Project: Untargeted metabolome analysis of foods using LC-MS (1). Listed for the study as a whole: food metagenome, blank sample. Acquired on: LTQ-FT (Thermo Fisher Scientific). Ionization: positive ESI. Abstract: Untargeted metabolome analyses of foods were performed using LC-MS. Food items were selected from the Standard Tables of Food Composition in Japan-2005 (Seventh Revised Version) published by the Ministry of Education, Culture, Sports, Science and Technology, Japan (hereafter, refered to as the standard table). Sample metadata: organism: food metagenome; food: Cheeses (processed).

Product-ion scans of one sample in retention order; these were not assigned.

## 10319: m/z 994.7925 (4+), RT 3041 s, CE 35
#m/z  intensidade
583.2891  102
889.7301  307
913.4037  189
940.7404  113
944.5896  106
957.8165  885
974.2283  785
1057.4758  107
1168.2347  105
1333.7515  145
1334.3632  94
1369.6130  142
1460.6139  214
1461.2740  122
1752.7008  135
1905.4446  189
1920.4412  350
1948.0460  96
1959.3453  242
1962.9061  286
1965.1750  1000
1987.6710  95

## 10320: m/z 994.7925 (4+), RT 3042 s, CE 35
#m/z  intensidade
808.1355  79
889.5012  203
913.2310  272
1211.7537  120
1333.5817  219
1369.4938  79
1817.5670  86
1886.4264  119
1891.8357  86
1893.4069  85
1907.1847  181
1934.5673  958
1945.2770  238
1949.7408  391
1961.5375  249
1969.4403  675
1971.3356  446
1977.7216  1000
1985.4802  270
1986.9159  251
1998.8124  425
1999.8889  77

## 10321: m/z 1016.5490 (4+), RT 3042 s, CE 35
#m/z  intensidade
691.0687  242
747.0576  182
851.8845  169
987.7339  286
997.7440  571
998.6692  574
1805.7792  168
1906.6178  644
1925.8615  184
1934.9469  245
1936.2762  380
1942.7115  467
1951.8816  488
1953.3883  183
1965.3542  222
1966.2761  1000
1978.8656  176
1984.5568  315
1987.6785  346
1991.2299  180
1994.7421  634
1996.5370  334

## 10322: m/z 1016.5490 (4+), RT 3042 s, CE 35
#m/z  intensidade
970.7035  79
979.9773  404
988.7118  81
997.5049  72
1003.5475  192
1504.3832  134
1877.5238  272
1893.0665  72
1914.7269  179
1944.1718  196
1947.4742  108
1961.8850  169
1966.5360  229
1975.4999  610
1980.6990  245
1987.2592  347
1989.6746  102
1992.1371  97
1993.3143  325
1996.1521  736
1997.9344  73
1998.7032  1000

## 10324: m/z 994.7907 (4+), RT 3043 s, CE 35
#m/z  intensidade
889.8114  158
913.4305  48
1048.9670  26
1212.4008  29
1334.3239  84
1369.0736  30
1369.8832  33
1837.7849  75
1903.1937  31
1920.6486  57
1923.1487  358
1925.1614  26
1930.8387  37
1937.4698  48
1960.3031  537
1961.6512  611
1969.3700  46
1973.8683  43
1976.2297  1000
1977.8440  46
1992.2990  28
1995.1003  54

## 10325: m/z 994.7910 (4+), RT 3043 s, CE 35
#m/z  intensidade
971.2019  130
1732.2849  117
1798.7053  708
1865.2657  119
1883.1956  205
1888.3409  201
1901.0413  119
1905.4871  944
1935.5660  784
1936.5906  111
1942.2538  446
1943.2013  109
1944.2172  1000
1948.6901  151
1967.3044  283
1969.4231  231
1975.5165  112
1978.4050  770
1979.0110  104
1979.6697  83
1985.8634  507
1991.4275  175

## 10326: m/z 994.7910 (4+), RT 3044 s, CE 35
#m/z  intensidade
889.6389  233
913.5433  359
941.1705  344
944.5618  186
953.2802  199
957.7871  1000
974.1707  931
1057.6066  193
1168.2169  214
1263.6531  100
1333.8607  95
1369.3926  91
1460.4746  214
1913.3759  183
1917.6276  532
1932.0211  229
1944.8082  109
1974.7404  178
1980.1301  158
1988.5909  147
1994.2502  200
1996.4327  551

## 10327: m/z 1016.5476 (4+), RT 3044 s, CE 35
#m/z  intensidade
997.8787  25
1878.1116  94
1895.6907  25
1903.6595  308
1905.4871  24
1920.4742  49
1936.6111  208
1942.7513  68
1945.3246  35
1957.7365  64
1970.7638  30
1974.8269  73
1976.5624  1000
1977.8768  26
1984.7389  85
1991.8541  29

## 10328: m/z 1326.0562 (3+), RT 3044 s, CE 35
#m/z  intensidade
1411.0128  58
1679.5751  51
1832.1344  64
1881.1838  89
1888.8246  50
1892.1897  261
1908.3607  51
1916.1876  57
1942.4049  45
1950.5519  74
1957.2521  652
1959.4965  73
1963.2460  81
1964.6498  62
1967.5367  39
1974.3230  110
1975.0790  93
1978.6268  41
1990.8402  282
1996.1776  198
1997.4384  42
1999.6796  1000

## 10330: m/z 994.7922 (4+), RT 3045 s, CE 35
#m/z  intensidade
808.2635  119
889.5148  517
913.1907  287
1211.7676  137
1333.7374  336
1891.1248  156
1900.4335  243
1901.6708  114
1914.5935  123
1931.5973  334
1945.8597  91
1954.2780  254
1966.2605  205
1973.7213  206
1977.0812  144
1982.3113  125
1984.9437  413
1987.9664  341
1991.9130  128
1994.8528  1000
1997.5438  883
1999.8708  87

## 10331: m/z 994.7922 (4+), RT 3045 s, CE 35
#m/z  intensidade
583.5139  82
842.4418  111
908.7065  72
940.9285  151
944.6272  149
953.1444  104
957.6868  988
974.0298  1000
1057.6381  237
1168.2787  166
1263.3755  117
1333.9740  82
1460.4972  378
1815.4154  65
1894.0690  114
1948.5192  80
1965.5035  117
1983.4592  241
1990.6849  372
1994.7303  66
1996.7477  64
1999.4432  122

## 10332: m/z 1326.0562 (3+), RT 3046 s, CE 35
#m/z  intensidade
1151.6780  54
1861.2286  28
1890.4515  87
1926.7400  29
1929.8928  246
1944.6584  175
1950.8635  53
1955.7357  141
1961.7665  52
1971.4202  28
1972.3953  141
1979.0548  1000
1982.3268  82
1986.0477  261
1993.1727  41
1993.7927  90
1995.0076  743

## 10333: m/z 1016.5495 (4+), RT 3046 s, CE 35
#m/z  intensidade
771.2848  56
919.2843  81
980.5698  48
997.5732  76
998.3662  67
1831.5671  46
1844.9628  98
1853.6024  73
1867.0569  69
1896.9342  193
1901.4728  68
1909.4664  90
1960.1932  1000
1961.6122  95
1967.5710  435
1972.1215  140
1976.7362  67
1978.4197  69
1979.9490  111
1983.7766  56
1984.4711  98
1998.4768  225

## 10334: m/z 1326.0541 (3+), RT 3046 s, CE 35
#m/z  intensidade
1151.8696  1000
1810.4950  116
1877.1135  161
1902.0784  767
1907.3756  250
1908.1073  455
1910.5499  90
1916.8669  146
1930.7185  346
1954.3395  138
1967.1215  90
1972.8021  583
1973.4363  157
1974.9891  244
1978.3959  195
1979.1505  140
1984.5077  297
1985.9567  209
1988.7909  113
1990.0863  699
1991.6849  122
1993.2415  352

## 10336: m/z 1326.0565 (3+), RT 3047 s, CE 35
#m/z  intensidade
1152.0601  55
1152.9390  28
1781.3871  43
1882.5608  23
1892.5999  348
1900.8713  67
1915.7585  27
1916.8236  138
1934.3475  138
1943.2869  35
1953.6913  24
1955.1843  57
1971.4690  26
1980.0021  79
1982.6666  222
1992.0305  40
1994.4159  67
1996.0153  427
1997.8165  25
1999.3546  1000

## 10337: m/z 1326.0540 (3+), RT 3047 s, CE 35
#m/z  intensidade
1151.8948  345
1849.8181  69
1855.6917  48
1874.1891  1000
1906.9567  31
1911.5398  78
1926.0211  178
1927.9171  46
1935.4412  31
1937.1217  25
1940.1119  134
1946.4257  42
1951.3019  54
1964.0392  26
1968.6656  172
1981.1158  37
1982.5042  748
1990.6000  91
1993.9011  89
1998.2585  118
1999.2733  77
1999.9127  50

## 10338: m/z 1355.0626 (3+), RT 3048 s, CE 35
#m/z  intensidade
1336.9982  161
1829.1052  84
1870.2081  90
1878.7454  160
1919.1044  72
1920.7853  116
1931.0012  70
1940.8256  100
1946.1609  199
1949.2762  95
1956.1575  72
1963.5416  299
1966.2806  536
1969.8821  242
1970.6370  70
1971.7428  141
1973.8392  148
1981.0031  1000
1982.5319  142
1986.4207  90
1993.1555  169
1995.7645  325

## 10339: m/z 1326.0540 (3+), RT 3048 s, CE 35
#m/z  intensidade
1152.8113  521
1236.6697  229
1309.6266  62
1769.9382  141
1827.7081  107
1838.9821  73
1882.6740  83
1894.3469  145
1918.9186  419
1927.7966  68
1932.0724  117
1932.9972  74
1956.2688  485
1960.1516  68
1967.9192  421
1971.5803  91
1979.5153  217
1980.5642  215
1983.7458  62
1987.1075  1000
1989.7889  622
1993.9402  153

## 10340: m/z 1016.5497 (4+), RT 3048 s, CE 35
#m/z  intensidade
1761.5204  234
1775.6940  627
1817.8313  450
1845.0883  191
1855.6547  474
1900.1190  782
1919.4471  994
1922.1962  1000
1948.4441  242
1952.9178  177
1956.0687  884
1965.8951  365
1971.2372  505
1975.4520  295
1976.7616  946
1977.7831  409
1978.7950  168
1981.1964  308
1988.3119  793
1990.5353  250
1994.3245  252
1998.4601  180

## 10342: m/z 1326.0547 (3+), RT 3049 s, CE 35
#m/z  intensidade
1151.6575  159
1848.4237  32
1857.1034  77
1897.3870  646
1921.3832  72
1936.6554  99
1937.8182  122
1939.6029  72
1953.7206  33
1965.7922  1000
1979.9188  239
1983.3153  46
1984.3912  72
1989.0642  57
1990.2903  211
1992.8033  795
1998.4832  161

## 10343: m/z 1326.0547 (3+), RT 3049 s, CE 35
#m/z  intensidade
1152.8269  221
1834.2584  162
1848.0243  48
1874.5940  57
1890.1472  126
1911.8490  133
1914.8531  46
1927.8632  116
1932.3269  384
1939.1833  61
1944.9456  47
1954.1063  112
1956.8365  1000
1958.4073  610
1964.8234  162
1968.5681  327
1970.5919  492
1988.5851  187
1989.2560  63
1990.2899  59
1998.2960  770
1999.1686  912

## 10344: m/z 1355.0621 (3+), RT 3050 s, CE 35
#m/z  intensidade
880.4617  58
1057.5510  85
1205.8621  85
1252.9795  53
1755.8658  120
1797.4420  79
1857.8842  59
1859.6022  184
1870.8391  98
1878.4315  71
1938.1581  267
1942.3395  108
1955.4930  1000
1962.4550  397
1964.7819  195
1965.9061  92
1980.4973  58
1987.4200  115
1989.7365  330
1995.2340  110
1997.1056  366
1999.6965  917

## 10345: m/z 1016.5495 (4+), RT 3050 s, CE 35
#m/z  intensidade
970.8896  63
979.8613  238
989.1787  101
1057.7578  65
1405.5062  66
1505.3376  72
1748.6111  82
1813.9656  175
1855.6570  73
1884.3505  67
1916.0051  84
1921.2709  1000
1924.7405  227
1948.4603  205
1964.2291  117
1970.8401  178
1977.3625  69
1979.4105  724
1982.9161  247
1985.3734  79
1995.9327  234
1996.6672  86

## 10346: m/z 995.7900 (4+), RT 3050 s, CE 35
#m/z  intensidade
889.8213  79
908.4415  137
913.6240  103
941.1628  251
944.6565  170
953.2659  92
957.8613  1000
974.2356  956
1057.5754  164
1058.7313  67
1168.2698  83
1263.7288  111
1460.2650  87
1460.9088  254
1888.6766  208
1893.9432  124
1943.8961  80
1968.7494  71
1971.7091  181
1977.2926  153
1983.3138  230
1995.5089  340

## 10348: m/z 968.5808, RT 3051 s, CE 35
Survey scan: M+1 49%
#m/z  intensidade
376.1683  21
473.3210  1000
478.3701  26
496.2734  88
572.3622  131
837.4724  96
950.5146  45

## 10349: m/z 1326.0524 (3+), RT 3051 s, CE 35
#m/z  intensidade
1152.7202  99
1772.8713  48
1932.9730  44
1951.3376  142
1953.5243  32
1954.2561  26
1960.6545  36
1961.2960  37
1971.5833  39
1986.8539  21
1989.4550  52
1992.1354  42
1998.0494  1000

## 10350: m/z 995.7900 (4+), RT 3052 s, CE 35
#m/z  intensidade
583.4924  83
889.7789  65
908.4457  122
941.1252  192
945.0446  151
953.2987  73
957.8450  991
958.9575  50
974.2584  1000
1057.6158  174
1058.6687  69
1125.5697  56
1162.4775  53
1263.6797  84
1460.5708  285
1461.3132  147
1853.0658  51
1910.1648  284
1932.6223  59
1946.0238  68
1985.9119  123
1992.7491  381

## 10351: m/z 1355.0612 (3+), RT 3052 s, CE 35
#m/z  intensidade
1496.2797  131
1810.9850  641
1906.4602  209
1911.5007  130
1912.8406  80
1941.2581  379
1954.4056  85
1959.2733  153
1961.8772  324
1965.6243  153
1967.4998  109
1972.4740  313
1976.2623  167
1976.9069  107
1979.3362  127
1983.5507  494
1984.1965  181
1986.3834  567
1987.3363  230
1988.1667  119
1992.8732  1000
1996.1848  88

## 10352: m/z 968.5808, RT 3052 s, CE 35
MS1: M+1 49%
#m/z  intensidade
360.2704  21
376.3180  22
473.3080  1000
474.3662  259
478.3129  22
496.3090  82
497.3248  20
572.3428  112
573.3545  36
837.4583  80
838.5721  38
950.5312  36

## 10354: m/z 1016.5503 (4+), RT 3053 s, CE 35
#m/z  intensidade
1040.2446  80
1848.6409  76
1870.7805  87
1908.3768  772
1916.7040  86
1917.8690  87
1920.8241  165
1942.9987  312
1956.3468  126
1960.0822  650
1967.8016  336
1969.9059  266
1972.1018  189
1973.2098  490
1974.1937  157
1977.6715  436
1978.8757  94
1980.0143  1000
1987.1097  230
1990.0326  211
1993.8815  121
1996.8676  404

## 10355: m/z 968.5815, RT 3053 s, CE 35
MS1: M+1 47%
#m/z  intensidade
376.2090  27
473.3295  1000
478.4066  20
496.3398  74
572.3232  140
837.5298  90
950.6284  44

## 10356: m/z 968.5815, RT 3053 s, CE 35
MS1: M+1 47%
#m/z  intensidade
360.2219  21
376.1935  26
473.3010  1000
474.3100  208
478.4119  21
496.2701  83
572.3667  116
573.4578  26
837.4653  94
838.5259  37
950.5446  42
951.5939  24

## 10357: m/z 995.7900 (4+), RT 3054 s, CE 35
#m/z  intensidade
842.6705  75
908.3260  129
941.0188  246
944.6807  217
953.1985  79
957.7234  980
974.0837  1000
1057.5768  184
1058.6333  69
1125.5813  68
1168.3824  172
1263.3613  139
1411.0764  81
1460.1797  95
1460.9552  300
1932.0165  196
1941.3134  125
1952.1326  108
1978.4838  104
1979.6375  130
1987.6882  147
1989.1438  118

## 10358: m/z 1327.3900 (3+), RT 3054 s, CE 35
#m/z  intensidade
1151.9525  67
1152.8557  409
1461.2305  45
1841.1742  31
1852.5302  198
1855.4148  37
1893.9250  46
1903.9703  107
1906.7650  84
1921.0382  116
1956.5607  33
1957.7238  61
1969.3031  144
1976.3741  165
1978.2449  33
1979.9283  840
1985.3494  32
1987.0787  45
1987.9767  51
1992.5989  1000
1993.9557  450
1998.6310  32

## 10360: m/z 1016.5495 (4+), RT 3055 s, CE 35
#m/z  intensidade
979.3792  400
988.1232  79
996.8961  78
1003.0237  85
1057.5270  92
1454.7247  64
1503.6974  78
1785.4042  215
1794.2782  182
1870.7004  78
1886.1910  1000
1900.8436  71
1903.4391  285
1973.7960  736
1974.4310  65
1981.0881  152
1983.0945  272
1985.5437  62
1989.4288  184
1993.1038  255
1993.9259  133
1996.7678  61

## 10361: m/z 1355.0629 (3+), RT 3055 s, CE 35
#m/z  intensidade
881.4999  49
1057.8870  53
1337.9100  49
1837.5619  86
1845.8885  193
1883.4410  247
1901.4650  415
1903.3634  94
1918.0520  104
1940.1171  73
1947.2311  67
1949.3571  96
1957.5159  190
1961.3143  410
1969.5217  201
1970.8241  110
1972.1257  210
1973.4569  66
1979.5081  76
1989.1410  439
1996.7260  1000
1999.8746  116

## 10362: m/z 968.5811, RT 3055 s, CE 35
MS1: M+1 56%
#m/z  intensidade
360.3433  23
376.3042  28
473.3328  1000
496.3734  84
572.3239  123
837.5560  84
950.6707  48

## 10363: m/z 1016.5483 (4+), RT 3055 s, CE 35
#m/z  intensidade
988.6620  190
1825.7537  468
1830.4504  129
1906.9366  239
1918.6398  455
1919.7291  162
1936.4845  915
1944.4886  269
1945.3041  274
1949.6752  130
1962.4186  594
1966.0997  197
1975.0228  1000
1975.8907  712
1985.1345  749
1986.9794  109
1988.4327  292
1989.8118  208
1991.5945  977
1993.4949  150
1996.6931  915
1998.5529  286

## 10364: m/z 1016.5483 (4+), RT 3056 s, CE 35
#m/z  intensidade
1915.8090  1000
1935.5061  168
1948.6967  42
1961.7512  65
1966.0455  62
1966.9047  234
1983.5421  35
1987.7667  85

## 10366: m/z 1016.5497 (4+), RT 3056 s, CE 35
#m/z  intensidade
917.6241  100
963.8831  83
998.3766  95
999.1985  92
1790.7423  140
1865.0920  87
1879.1028  197
1893.9762  93
1927.5526  126
1936.3883  283
1940.6813  108
1943.1603  151
1944.2966  89
1949.9164  790
1954.4930  122
1960.4952  795
1961.3212  121
1962.6516  1000
1975.1107  592
1983.0530  205
1994.5902  869
1999.8558  228

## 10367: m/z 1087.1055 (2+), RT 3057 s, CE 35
#m/z  intensidade
1862.0116  29
1881.0321  20
1925.1598  46
1943.2301  21
1952.4791  65
1954.2267  538
1957.9205  42
1960.0524  229
1961.9108  28
1962.7963  161
1965.3918  23
1966.9484  177
1975.5002  76
1977.2791  1000
1979.1810  92
1986.4500  331
1989.3622  34
1997.2906  32

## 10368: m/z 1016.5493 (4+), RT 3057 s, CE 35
#m/z  intensidade
1774.3489  94
1879.5707  147
1894.4135  24
1922.1517  23
1948.0336  63
1961.2631  25
1968.1248  82
1972.8629  82
1973.7592  23
1975.2933  1000
1978.1744  135
1982.4532  134
1985.5505  22
1987.6238  37
1989.4567  538
1991.5780  52
1992.3645  26
1998.7538  30

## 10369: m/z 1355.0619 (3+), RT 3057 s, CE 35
#m/z  intensidade
880.4447  48
1057.5736  76
1795.9679  52
1810.3707  34
1817.0857  62
1830.5060  38
1898.7014  74
1919.0607  66
1925.3933  34
1930.5228  51
1934.4617  1000
1950.4363  690
1958.5320  201
1968.7787  33
1972.2572  47
1978.4340  24
1983.7518  51
1990.5062  35
1991.7433  25
1994.9836  133
1998.2889  37
1998.9401  35

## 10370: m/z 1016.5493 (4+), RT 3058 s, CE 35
#m/z  intensidade
917.6133  103
979.2808  96
1789.8226  193
1876.1340  212
1901.8572  94
1903.2455  1000
1909.7107  258
1911.1654  190
1935.9973  141
1939.0188  111
1947.8207  153
1949.4750  155
1952.3376  277
1957.7996  169
1960.8894  115
1963.9738  340
1979.5955  240
1981.3005  251
1982.1399  152
1995.2272  172
1998.8368  117
1999.7629  160

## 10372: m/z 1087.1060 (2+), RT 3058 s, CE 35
#m/z  intensidade
1750.8513  185
1763.9279  50
1828.8890  51
1847.9567  77
1889.9446  234
1919.8695  643
1927.3829  188
1928.6527  92
1941.7400  789
1943.3287  180
1950.0973  438
1965.0828  355
1966.1317  200
1968.7443  88
1972.5255  189
1978.1874  115
1979.0707  137
1980.6639  84
1989.6080  1000
1994.4652  322
1996.8478  331
1999.9934  72

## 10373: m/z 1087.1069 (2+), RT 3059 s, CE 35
#m/z  intensidade
1029.5312  67
1068.5852  84
1672.8665  102
1812.3649  159
1830.9567  78
1877.9564  469
1893.2748  76
1912.2396  672
1916.7727  161
1919.1429  457
1946.8571  323
1957.9041  446
1961.9657  718
1965.7533  78
1966.4796  55
1970.6560  58
1971.4896  266
1986.6809  65
1989.5609  68
1991.4060  53
1993.0144  52
1999.5104  1000

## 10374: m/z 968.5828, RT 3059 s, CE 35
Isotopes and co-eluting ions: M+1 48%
#m/z  intensidade
376.2348  23
473.3577  1000
474.4608  153
478.3350  23
496.3145  85
572.3616  106
573.4543  26
837.5056  80
838.6444  23
950.5757  40

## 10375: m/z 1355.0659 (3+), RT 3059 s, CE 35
#m/z  intensidade
880.7000  62
1057.5106  65
1298.8428  80
1337.3877  86
1338.3887  92
1494.7701  59
1842.7133  166
1847.8080  63
1897.8406  105
1910.5045  292
1927.4557  49
1933.5481  204
1944.6467  268
1953.7167  90
1959.6630  779
1962.2864  196
1970.1324  1000
1972.5250  379
1975.5627  140
1988.4044  199
1996.1848  246
1997.8300  198

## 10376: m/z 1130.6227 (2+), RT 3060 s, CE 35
#m/z  intensidade
1690.4211  73
1838.0072  243
1871.6975  281
1891.6967  73
1903.9371  75
1904.9972  206
1911.9664  158
1914.8839  156
1925.4265  366
1927.0667  1000
1934.9373  124
1944.3448  216
1945.3190  334
1946.5500  334
1950.1608  227
1960.0100  89
1985.1145  81
1985.8171  625
1995.6342  562
1996.4584  66
1997.1407  59
1998.9591  651

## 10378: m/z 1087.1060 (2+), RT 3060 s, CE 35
#m/z  intensidade
1763.3907  29
1778.9418  34
1813.2992  27
1865.0753  29
1888.4979  67
1894.4384  43
1916.6769  29
1918.5763  39
1941.3900  66
1946.4034  24
1947.8927  28
1951.9857  355
1954.1688  31
1957.0150  37
1961.0892  31
1993.6334  119
1996.4412  216
1997.7971  1000
1999.3969  26

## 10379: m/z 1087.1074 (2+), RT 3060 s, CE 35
#m/z  intensidade
1807.5560  444
1824.3713  145
1847.8346  73
1867.7721  265
1881.2874  36
1925.3944  1000
1936.7850  60
1938.4913  51
1949.8053  53
1951.4794  123
1952.2908  773
1955.3176  137
1966.0681  64
1969.6760  91
1971.3245  196
1973.9333  332
1979.9979  205
1985.7367  237
1990.2487  448
1990.9664  344
1997.7333  105
1999.0695  301

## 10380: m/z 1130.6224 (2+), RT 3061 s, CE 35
#m/z  intensidade
326.1129  56
778.5078  71
968.0095  47
1016.5796  34
1066.5809  47
1071.5715  92
1189.4736  102
1259.2726  43
1482.8649  97
1553.7837  78
1635.7748  59
1797.8020  40
1828.3622  57
1894.2799  169
1899.1119  464
1917.9637  63
1931.1721  71
1934.9246  1000
1971.5592  165
1981.5953  48
1988.6383  88
1991.8898  58

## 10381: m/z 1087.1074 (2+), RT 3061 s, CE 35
#m/z  intensidade
1784.8932  25
1839.4207  25
1847.7152  47
1849.0065  66
1881.9078  31
1885.5431  41
1895.9542  93
1903.8995  34
1921.5255  331
1922.6720  1000
1934.3766  35
1941.6677  100
1957.6608  70
1977.2140  89
1978.7531  52
1980.0056  60
1982.0262  275
1983.4548  102
1986.2141  26
1989.7831  107
1993.8719  36
1999.2654  39

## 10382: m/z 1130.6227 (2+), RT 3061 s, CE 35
#m/z  intensidade
999.2002  25
1025.7827  31
1031.7935  23
1081.5012  21
1476.4541  22
1816.2618  216
1850.9125  163
1876.4832  21
1888.3282  53
1903.0437  23
1904.4767  23
1908.5573  31
1961.1794  1000
1972.8705  61
1974.1154  75
1976.8728  95
1977.5081  64
1981.6263  320
1983.2332  42
1992.9017  20
1997.0045  544

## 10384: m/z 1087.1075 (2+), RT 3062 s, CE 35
#m/z  intensidade
1069.7871  74
1071.9885  53
1755.7888  60
1866.2660  312
1884.6213  43
1885.4758  63
1890.2542  329
1897.6241  81
1918.2805  81
1936.0681  169
1938.6613  544
1955.3177  54
1959.9908  58
1962.6174  68
1964.4744  49
1967.7771  986
1972.2826  179
1981.7952  50
1983.8153  1000
1993.5060  65
1996.3556  430
1998.3524  153

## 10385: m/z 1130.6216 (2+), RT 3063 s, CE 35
#m/z  intensidade
1801.5509  47
1828.1366  31
1840.0892  36
1888.7859  37
1932.6298  23
1936.9398  24
1942.2966  22
1946.1656  56
1965.6102  69
1970.6583  35
1977.4661  36
1983.1726  1000
1983.7955  495
1988.5089  59
1994.5546  36
1996.6716  21

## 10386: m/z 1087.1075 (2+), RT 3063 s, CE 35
#m/z  intensidade
1784.9303  43
1841.7440  30
1848.7274  48
1887.9369  159
1903.6840  48
1927.9606  31
1932.3517  45
1936.0886  38
1940.2996  115
1948.1622  113
1957.5984  277
1964.4908  48
1965.9926  29
1972.8406  41
1974.6014  55
1976.2820  202
1983.6140  908
1986.1667  33
1988.6642  675
1996.9998  39
1997.6980  105
1998.8206  1000

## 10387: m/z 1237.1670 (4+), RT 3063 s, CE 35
#m/z  intensidade
1192.8324  37
1193.5782  28
1220.2009  56
1229.1569  46
1353.5762  30
1589.8671  48
1755.1425  100
1796.0358  29
1909.7380  45
1922.2865  233
1941.6871  39
1942.2898  193
1961.2076  131
1967.1420  245
1974.9669  107
1976.9309  235
1986.1693  1000
1990.6188  41
1992.8391  565
1994.1252  28
1998.0676  38
1999.3397  233

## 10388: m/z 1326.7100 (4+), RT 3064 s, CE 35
#m/z  intensidade
1151.8702  277
1152.8423  129
1308.6038  153
1678.3719  131
1846.9855  242
1864.0608  138
1918.8719  365
1928.0105  207
1935.8636  217
1951.7550  913
1960.1740  447
1960.9169  104
1963.3665  126
1971.1329  406
1972.2540  227
1975.2537  1000
1979.7736  808
1982.3888  601
1988.3036  380
1996.8138  291
1998.1174  158
1999.9651  195

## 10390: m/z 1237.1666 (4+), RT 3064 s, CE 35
#m/z  intensidade
1209.5249  168
1845.9490  113
1848.9895  64
1864.7655  378
1868.9178  55
1870.0824  146
1886.5187  598
1926.6843  408
1930.4948  1000
1934.9358  378
1940.4196  172
1943.4592  169
1946.2523  443
1960.0985  179
1963.0212  406
1976.1100  625
1984.2423  94
1988.6086  211
1989.4529  202
1990.9690  64
1992.0134  356
1996.0570  94

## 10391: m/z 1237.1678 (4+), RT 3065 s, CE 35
#m/z  intensidade
865.5029  99
918.4580  161
1215.2427  193
1219.8154  173
1220.8989  163
1396.3853  241
1728.7810  313
1831.0743  593
1855.8031  234
1889.9758  138
1894.7145  319
1901.9303  110
1919.2488  111
1935.4963  315
1937.3002  174
1942.0979  159
1948.2101  688
1954.3112  136
1962.9802  375
1977.7781  147
1990.9255  1000
1992.4250  109

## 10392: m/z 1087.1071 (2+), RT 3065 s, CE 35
#m/z  intensidade
1824.8484  246
1901.6179  290
1903.4220  162
1923.9250  270
1924.6459  237
1956.1444  231
1959.8868  163
1961.1945  342
1962.7084  508
1966.9099  158
1968.8021  629
1969.8400  630
1974.3295  1000
1983.8712  447
1987.0856  312
1990.8210  749
1991.9679  241
1992.8756  787
1994.1643  675
1995.0304  204
1996.2792  344
1999.8668  264

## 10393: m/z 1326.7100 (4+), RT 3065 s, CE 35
#m/z  intensidade
1109.9343  98
1151.7101  513
1152.8710  144
1339.9381  146
1751.6902  741
1792.2369  178
1894.2791  1000
1920.0470  119
1921.2201  384
1930.5291  165
1934.9852  129
1940.5081  113
1964.3577  175
1966.2494  89
1967.3605  185
1969.3337  97
1970.8739  314
1974.6179  154
1984.5856  117
1990.1915  117
1990.8182  95
1994.0533  98
